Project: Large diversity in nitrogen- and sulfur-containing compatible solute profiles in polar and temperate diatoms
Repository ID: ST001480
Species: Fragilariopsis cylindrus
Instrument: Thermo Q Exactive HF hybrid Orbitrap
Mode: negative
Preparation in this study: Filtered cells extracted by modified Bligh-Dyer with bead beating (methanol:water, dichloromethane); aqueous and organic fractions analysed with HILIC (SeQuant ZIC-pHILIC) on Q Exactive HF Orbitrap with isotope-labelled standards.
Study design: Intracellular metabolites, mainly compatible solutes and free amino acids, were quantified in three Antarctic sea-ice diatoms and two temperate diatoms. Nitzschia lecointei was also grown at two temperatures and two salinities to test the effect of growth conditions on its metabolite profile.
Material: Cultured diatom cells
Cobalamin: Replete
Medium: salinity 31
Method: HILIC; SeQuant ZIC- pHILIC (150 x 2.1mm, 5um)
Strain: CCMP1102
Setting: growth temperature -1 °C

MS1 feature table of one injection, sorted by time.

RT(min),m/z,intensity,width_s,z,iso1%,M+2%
4.76,105.045,3.6e5,23,-,-,-
4.76,171.067,2.3e5,6,-,-,-
4.76,118.040,2.2e5,18,-,-,-
4.76,178.081,2.2e5,36,-,-,-
4.76,163.062,2.1e5,6,-,-,-
4.79,132.056,6.7e5,12,-,-,-
4.79,82.029,5.4e5,4,-,-,-
4.79,68.013,4.3e5,8,-,-,-
4.79,81.045,3.5e5,10,-,-,-
4.79,148.051,3.2e5,7,-,-,-
4.79,65.997,3.2e5,7,-,-,-
4.79,130.040,2.9e5,12,-,-,-
4.79,150.066,2.8e5,9,-,-,-
4.79,134.035,2.8e5,31,-,-,-
4.79,122.035,2.5e5,6,-,-,-
4.79,110.035,2.5e5,10,-,-,-
4.79,99.019,2.3e5,4,-,-,-
4.79,148.952,1.2e5,39,-,-,-
4.79,219.175,1.1e5,9,-,-,-
4.79,239.140,1.1e5,7,-,-,-
4.79,96.056,1.0e5,8,-,-,-
4.81,73.028,3.8e5,39,-,-,-
4.81,112.039,1.2e5,11,-,-,-
4.81,80.011,9.7e4,6,-,-,-
4.82,135.097,1.7e5,38,-,-,-
4.82,72.992,1.6e5,19,-,-,-
4.82,115.075,1.4e5,13,-,-,-
4.85,93.000,4.7e5,16,-,-,-
4.87,163.062,1.7e5,9,-,-,-
4.89,77.968,1.3e5,19,-,-,-
4.90,154.087,1.4e5,37,-,-,-
4.90,187.108,1.3e5,11,-,-,-
4.90,99.925,8.9e4,15,-,-,-
4.92,61.027,2.9e5,58,-,-,-
4.92,60.974,1.6e5,29,-,-,-
4.92,169.098,1.0e5,14,-,-,-
4.93,195.905,1.5e5,40,-,-,-
4.96,145.051,5.0e5,6,-,-,-
4.96,180.090,2.4e5,35,-,-,-
4.96,249.970,2.4e5,157,-,-,-
4.96,138.066,2.0e5,18,-,-,-
4.96,124.051,1.8e5,8,-,-,-
4.96,147.067,1.3e5,6,-,-,-
4.98,60.967,2.6e5,7,-,-,-
4.99,194.905,6.3e5,63,-,-,-
4.99,167.057,1.0e5,10,-,-,-
5.01,68.013,2.8e5,6,-,-,-
5.01,164.035,2.1e5,48,-,-,-
5.02,213.074,2.1e5,12,-,-,-
5.02,239.140,1.2e5,7,-,-,-
5.02,219.175,1.1e5,6,-,-,-
5.04,88.039,1.3e5,11,-,-,-
5.04,101.023,1.2e5,6,-,-,-
5.05,60.869,6.8e5,15,-,-,-
5.05,61.036,3.3e5,17,-,-,-
5.07,61.010,1.3e5,8,-,-,-
5.09,339.904,3.9e5,232,-,-,-
5.09,61.017,2.9e5,18,-,-,-
5.09,91.021,1.5e5,10,-,-,-
5.09,112.998,1.4e5,21,-,-,-
5.10,95.979,5.5e5,40,-,-,-
5.12,115.075,1.4e5,71,-,-,-
5.13,148.952,1.3e5,17,-,-,-
5.13,141.001,1.3e5,10,-,-,-
5.15,261.097,4.5e5,32,-,-,-
5.15,187.108,1.2e5,11,-,-,-
5.16,72.992,1.6e5,6,-,-,-
5.16,194.939,1.3e5,44,-,-,-
5.16,171.067,1.1e5,14,-,-,-
5.19,297.153,1.5e5,37,-,-,-
5.19,163.062,1.3e5,12,-,-,-
5.19,173.957,9.5e4,8,-,-,-
5.22,84.008,1.9e5,66,-,-,-
5.22,146.965,1.3e5,15,-,-,-
5.24,60.869,7.3e5,11,-,-,-
5.24,107.024,1.2e5,7,-,-,-
5.25,172.957,7.5e5,61,-,-,-
5.25,65.997,2.3e5,9,-,-,-
5.25,99.019,2.1e5,5,-,-,-
5.25,138.066,1.8e5,10,-,-,-
5.25,124.051,1.3e5,7,-,-,-
5.25,96.984,1.1e5,10,-,-,-
5.27,214.081,1.7e5,10,-,-,-
5.35,117.928,2.6e5,47,-,-,-
5.35,210.059,2.0e5,74,-,-,-
5.35,112.998,9.5e4,15,-,-,-
5.36,61.027,2.8e5,38,-,-,-
5.36,172.061,2.6e5,20,-,-,-
5.36,100.985,2.2e5,18,-,-,-
5.36,118.040,1.7e5,19,-,-,-
5.36,64.000,1.7e5,9,-,-,-
5.36,95.024,1.2e5,12,-,-,-
5.36,90.970,9.1e4,11,-,-,-
5.36,206.163,8.2e4,6,-,-,-
5.39,82.040,6.4e5,13,-,-,-
5.39,145.051,4.6e5,11,-,-,-
5.39,163.062,3.3e5,12,-,-,-
5.39,134.035,3.2e5,10,-,-,-
5.39,133.051,2.1e5,11,-,-,-
5.39,131.035,1.9e5,11,-,-,-
5.39,159.067,1.5e5,10,-,-,-
5.39,175.062,1.1e5,9,-,-,-
5.39,215.092,9.5e4,9,-,-,-
5.39,265.148,8.9e4,8,-,-,-
5.41,123.055,3.5e5,11,-,-,-
5.41,148.051,2.6e5,13,-,-,-
5.41,61.017,1.9e5,19,-,-,-
5.41,157.051,1.5e5,17,-,-,-
5.41,96.056,1.2e5,8,-,-,-
5.41,77.968,1.1e5,5,-,-,-
5.44,65.013,5.4e5,9,-,-,-
5.44,82.029,3.8e5,8,-,-,-
5.44,65.997,2.6e5,11,-,-,-
5.44,171.067,2.3e5,14,-,-,-
5.44,99.019,2.2e5,14,-,-,-
5.44,124.051,2.2e5,10,-,-,-
5.44,74.024,1.8e5,7,-,-,-
5.44,147.067,1.5e5,11,-,-,-
5.44,72.992,1.5e5,20,-,-,-
5.44,122.035,1.5e5,10,-,-,-
5.44,293.176,1.5e5,10,-,-,-
5.44,149.046,1.1e5,10,-,-,-
5.44,115.039,9.4e4,6,-,-,-
5.45,150.066,2.4e5,34,-,-,-
5.47,92.024,4.4e5,10,-,-,-
5.47,111.055,3.3e5,17,-,-,-
5.47,154.947,3.3e5,55,-,-,-
5.47,68.013,3.1e5,10,-,-,-
5.47,136.051,3.0e5,11,-,-,-
5.47,138.066,2.6e5,9,-,-,-
5.47,107.024,2.5e5,8,-,-,-
5.47,110.035,2.5e5,11,-,-,-
5.47,108.019,2.2e5,8,-,-,-
5.47,114.019,2.0e5,9,-,-,-
5.47,173.083,1.4e5,11,-,-,-
5.47,97.040,1.2e5,11,-,-,-
5.48,135.050,1.5e5,8,-,-,-
5.48,140.985,1.0e5,15,-,-,-
5.50,60.974,1.6e5,9,-,-,-
5.51,214.081,2.3e5,17,-,-,-
5.51,167.057,9.6e4,8,-,-,-
5.57,87.044,5.8e5,35,-,-,-
5.57,96.976,3.9e5,191,-,-,-
5.57,235.954,1.0e5,6,-,-,-
5.59,195.905,1.1e5,12,-,-,-
5.61,118.040,2.5e5,3,-,-,-
5.61,95.024,1.5e5,16,-,-,-
5.61,61.008,1.5e5,6,-,-,-
5.61,102.055,1.4e5,62,-,-,-
5.61,117.018,6.6e4,7,-,-,-
5.64,60.957,3.1e5,30,-,-,-
5.64,227.201,1.9e5,21,-,-,-
5.64,293.176,1.3e5,9,-,-,-
5.64,219.175,8.0e4,8,-,-,-
5.65,171.011,3.6e5,69,-,-,-
5.67,101.060,1.4e5,55,-,-,-
5.68,91.029,6.9e5,9,-,-,-
5.68,82.040,4.9e5,5,-,-,-
5.68,120.056,3.9e5,11,-,-,-
5.68,130.040,3.0e5,6,-,-,-
5.68,107.024,2.4e5,15,-,-,-
5.68,171.067,2.2e5,7,-,-,-
5.68,136.051,2.0e5,21,-,-,-
5.68,99.019,1.9e5,11,-,-,-
5.68,110.035,1.7e5,10,-,-,-
5.68,210.059,1.6e5,23,-,-,-
5.68,144.056,1.5e5,5,-,-,-
5.68,141.030,1.5e5,21,-,-,-
5.68,157.051,1.4e5,6,-,-,-
5.70,239.140,1.2e5,26,-,-,-
5.71,91.039,1.9e5,18,-,-,-
5.71,88.039,1.0e5,7,-,-,-
5.71,112.998,8.9e4,6,-,-,-
5.73,61.002,5.7e5,3,-,-,-
5.74,148.952,1.5e5,30,-,-,-
5.74,338.037,1.1e5,11,-,-,-
5.76,89.023,3.8e5,51,-,-,-
5.78,114.935,7.5e5,73,-,-,-
5.78,128.034,1.3e5,22,-,-,-
5.78,129.091,7.0e4,18,-,-,-
5.80,152.001,4.8e5,31,-,-,-
5.80,60.967,2.9e5,5,-,-,-
5.80,219.175,9.5e4,7,-,-,-
5.82,61.017,3.1e5,4,-,-,-
5.83,237.124,5.8e5,80,-,-,-
5.83,82.029,4.4e5,5,-,-,-
5.83,306.058,2.9e5,15,-,-,-
5.83,157.051,1.6e5,10,-,-,-
5.85,309.113,2.0e5,23,-,-,-
5.85,297.153,1.2e5,8,-,-,-
5.87,408.142,3.2e5,12,-,-,-
5.88,227.201,1.2e5,26,-,-,-
5.90,141.001,1.3e5,39,-,-,-
5.90,112.998,1.2e5,11,-,-,-
5.91,61.115,7.3e5,46,-,-,-
5.91,60.869,6.7e5,11,-,-,-
5.91,121.051,2.7e5,5,-,-,-
5.91,171.067,1.9e5,11,-,-,-
5.91,163.062,1.4e5,11,-,-,-
5.91,77.968,1.4e5,29,-,-,-
5.91,88.039,1.2e5,17,-,-,-
5.93,243.062,3.5e5,16,-,-,-
5.94,293.177,1.4e5,15,-,-,-
5.94,100.932,1.2e5,7,-,-,-
5.96,91.021,1.5e5,7,-,-,-
5.96,73.028,1.4e5,23,-,-,-
5.96,148.952,8.7e4,6,-,-,-
5.97,63.999,1.3e5,12,-,-,-
5.97,123.901,1.3e5,15,-,-,-
6.00,60.979,2.9e5,70,-,-,-
6.00,61.005,2.4e5,12,-,-,-
6.02,61.017,1.5e5,10,-,-,-
6.03,60.869,6.7e5,6,-,-,-
6.03,105.045,1.9e5,4,-,-,-
6.03,72.008,1.3e5,14,-,-,-
6.06,420.953,1.0e5,5,-,-,-
6.09,115.039,1.4e5,27,-,-,-
6.09,297.153,1.1e5,8,-,-,-
6.12,92.049,6.9e5,29,-,-,-
6.14,147.044,6.7e5,30,-,-,-
6.14,68.013,2.4e5,8,-,-,-
6.14,184.007,2.4e5,41,-,-,-
6.14,134.035,1.8e5,6,-,-,-
6.14,141.000,1.3e5,13,-,-,-
6.15,60.869,6.8e5,7,-,-,-
6.15,91.021,1.3e5,16,-,-,-
6.18,206.163,1.4e5,21,-,-,-
6.19,124.630,2.0e5,19,-,-,-
6.22,114.935,7.5e5,15,-,-,-
6.22,137.043,2.3e5,24,-,-,-
6.22,288.946,1.6e5,8,-,-,-
6.24,96.008,1.3e5,36,-,-,-
6.25,60.869,6.2e5,16,-,-,-
6.27,124.631,3.2e5,14,-,-,-
6.27,148.952,1.2e5,10,-,-,-
6.28,145.051,7.5e5,8,-,-,-
6.28,92.024,6.0e5,6,-,-,-
6.28,105.045,5.8e5,8,-,-,-
6.28,82.029,4.7e5,8,-,-,-
6.28,123.055,4.2e5,13,-,-,-
6.28,81.045,3.7e5,4,-,-,-
6.28,136.051,3.7e5,5,-,-,-
6.28,111.055,3.0e5,12,-,-,-
6.28,150.067,2.8e5,9,-,-,-
6.28,210.059,2.3e5,32,-,-,-
6.28,102.055,1.2e5,16,-,-,-
6.30,60.980,4.9e5,13,-,-,-
6.30,61.027,3.2e5,42,-,-,-
6.30,213.074,2.4e5,22,-,-,-
6.30,123.901,1.2e5,8,-,-,-
6.31,95.979,6.6e5,59,-,-,-
6.31,61.017,4.7e5,5,-,-,-
6.31,60.966,2.8e5,8,-,-,-
6.31,227.516,2.6e5,28,-,-,-
6.31,125.064,2.0e5,7,-,-,-
6.31,60.975,1.8e5,34,-,-,-
6.33,130.040,2.4e5,11,-,-,-
6.33,128.991,2.4e5,38,-,-,-
6.33,154.086,1.5e5,82,-,-,-
6.33,72.992,1.1e5,9,-,-,-
6.34,671.158,2.8e5,52,-,-,-
6.34,274.968,1.8e5,41,-,-,-
6.37,125.016,5.2e5,43,-,-,-
6.37,78.966,1.4e5,14,-,-,-
6.39,88.003,1.2e5,6,-,-,-
6.40,81.952,6.6e5,48,-,-,-
6.40,108.976,4.6e5,33,-,-,-
6.40,671.193,3.6e5,52,-,-,-
6.42,115.075,1.6e5,24,-,-,-
6.44,127.990,4.8e5,51,-,-,-
6.45,227.520,2.0e5,6,-,-,-
6.47,144.957,2.6e5,75,-,-,-
6.48,124.964,4.5e5,45,-,-,-
6.49,105.045,2.9e5,5,-,-,-
6.51,252.986,5.1e5,40,-,-,-
6.53,95.979,7.6e5,77,-,-,-
6.53,154.087,1.7e5,6,-,-,-
6.54,60.869,6.5e5,14,-,-,-
6.59,114.935,7.0e5,26,-,-,-
6.59,60.957,3.9e5,31,-,-,-
6.60,65.013,2.2e5,4,-,-,-
6.62,107.983,1.8e5,29,-,-,-
6.63,124.631,3.0e5,14,-,-,-
6.68,225.916,2.5e5,18,-,-,-
6.68,222.922,1.4e5,16,-,-,-
6.69,61.005,3.0e5,22,-,-,-
6.69,124.631,3.0e5,10,-,-,-
6.69,125.354,1.6e5,8,-,-,-
6.71,84.008,1.7e5,29,-,-,-
6.71,191.019,1.5e5,12,-,-,-
6.73,325.185,2.3e5,19,-,-,-
6.76,227.516,2.9e5,20,-,-,-
6.76,91.021,1.3e5,6,-,-,-
6.79,145.051,5.1e5,8,-,-,-
6.79,92.024,3.2e5,19,-,-,-
6.80,61.002,6.9e5,5,-,-,-
6.82,210.059,1.5e5,42,-,-,-
6.83,160.061,4.8e5,82,-,-,-
6.85,91.029,6.9e5,9,-,-,-
6.85,146.972,3.7e5,13,-,-,-
6.85,136.051,2.7e5,8,-,-,-
6.85,148.051,2.6e5,9,-,-,-
6.86,60.869,7.4e5,20,-,-,-
6.86,114.935,6.4e5,9,-,-,-
6.86,125.351,4.0e5,52,-,-,-
6.86,124.631,3.8e5,12,-,-,-
6.86,60.957,2.8e5,28,-,-,-
6.90,336.080,1.9e5,53,-,-,-
6.93,141.000,1.4e5,9,-,-,-
6.94,60.981,2.1e5,4,-,-,-
6.96,148.952,1.3e5,12,-,-,-
6.99,107.024,1.8e5,5,-,-,-
6.99,184.007,1.8e5,72,-,-,-
6.99,178.847,1.4e5,9,-,-,-
7.01,61.027,3.7e5,16,-,-,-
7.01,307.678,1.8e5,10,-,-,-
7.02,60.869,6.6e5,16,-,-,-
7.02,92.049,1.5e5,64,-,-,-
7.04,191.019,1.4e5,7,-,-,-
7.05,82.040,5.7e5,10,-,-,-
7.07,82.029,5.4e5,4,-,-,-
7.07,65.013,5.0e5,10,-,-,-
7.07,116.933,3.6e5,29,-,-,-
7.07,163.062,3.2e5,13,-,-,-
7.07,150.066,2.7e5,21,-,-,-
7.07,111.055,2.4e5,10,-,-,-
7.07,110.035,2.0e5,10,-,-,-
7.07,325.185,1.4e5,8,-,-,-
7.09,60.957,3.2e5,13,-,-,-
7.09,226.054,2.1e5,53,-,-,-
7.12,181.842,3.8e5,35,-,-,-
7.12,224.763,2.5e5,59,-,-,-
7.12,176.849,1.8e5,18,-,-,-
7.13,305.680,7.0e5,60,-,-,-
7.13,274.968,2.0e5,13,-,-,-
7.13,148.952,1.8e5,10,-,-,-
7.18,179.844,3.7e5,30,-,-,-
7.18,227.516,2.6e5,20,-,-,-
7.20,87.044,1.7e5,27,-,-,-
7.21,60.979,3.1e5,28,-,-,-
7.21,171.067,2.4e5,22,-,-,-
7.23,157.051,2.5e5,7,-,-,-
7.23,199.170,1.6e5,24,-,-,-
7.25,222.765,3.3e5,48,-,-,-
7.26,114.935,5.3e5,30,-,-,-
7.26,131.035,3.6e5,6,-,-,-
7.26,167.851,2.4e5,57,-,-,-
7.26,121.051,2.3e5,23,-,-,-
7.26,182.840,1.5e5,22,-,-,-
7.28,220.767,2.1e5,13,-,-,-
7.29,141.001,1.2e5,18,-,-,-
7.31,169.849,3.5e5,55,-,-,-
7.31,392.820,2.2e5,35,-,-,-
7.33,60.947,3.6e5,33,-,-,-
7.33,306.678,2.0e5,38,-,-,-
7.33,214.077,1.1e5,15,-,-,-
7.34,60.957,3.1e5,36,-,-,-
7.36,73.028,1.8e5,67,-,-,-
7.36,60.973,1.5e5,27,-,-,-
7.36,171.847,1.2e5,15,-,-,-
7.37,191.019,1.4e5,13,-,-,-
7.39,227.513,2.4e5,16,-,-,-
7.40,61.017,3.0e5,18,-,-,-
7.42,160.842,3.7e5,20,-,-,-
7.44,60.979,2.7e5,46,-,-,-
7.44,159.067,1.9e5,8,-,-,-
7.44,171.067,1.8e5,17,-,-,-
7.45,205.901,1.8e5,21,-,-,-
7.45,204.917,1.7e5,24,-,-,-
7.45,307.678,1.7e5,52,-,-,-
7.45,61.010,1.4e5,6,-,-,-
7.47,60.869,7.1e5,12,-,-,-
7.47,493.096,2.7e5,12,-,-,-
7.48,65.997,1.9e5,7,-,-,-
7.48,111.055,1.6e5,15,-,-,-
7.48,186.078,1.5e5,10,-,-,-
7.48,148.952,1.1e5,10,-,-,-
7.48,164.035,9.8e4,8,-,-,-
7.50,146.045,3.8e5,17,-,-,-
7.50,131.090,1.9e5,40,-,-,-
7.50,162.840,1.8e5,27,-,-,-
7.51,65.013,4.0e5,6,-,-,-
7.51,92.024,3.9e5,5,-,-,-
7.51,148.051,3.2e5,14,-,-,-
7.51,121.051,3.1e5,10,-,-,-
7.51,124.051,1.5e5,9,-,-,-
7.51,107.024,1.2e5,9,-,-,-
7.53,91.021,1.1e5,12,-,-,-
7.55,449.020,1.2e5,5,-,-,-
7.56,60.957,2.3e5,16,-,-,-
7.56,402.948,1.0e5,11,-,-,-
7.58,61.115,7.1e5,19,-,-,-
7.58,206.163,8.8e4,6,-,-,-
7.59,158.844,1.7e5,31,-,-,-
7.59,96.984,1.3e5,24,-,-,-
7.59,101.060,1.0e5,11,-,-,-
7.59,175.061,8.6e4,4,-,-,-
7.62,368.069,4.2e5,10,-,-,-
7.62,61.005,3.1e5,10,-,-,-
7.62,298.957,2.1e5,13,-,-,-
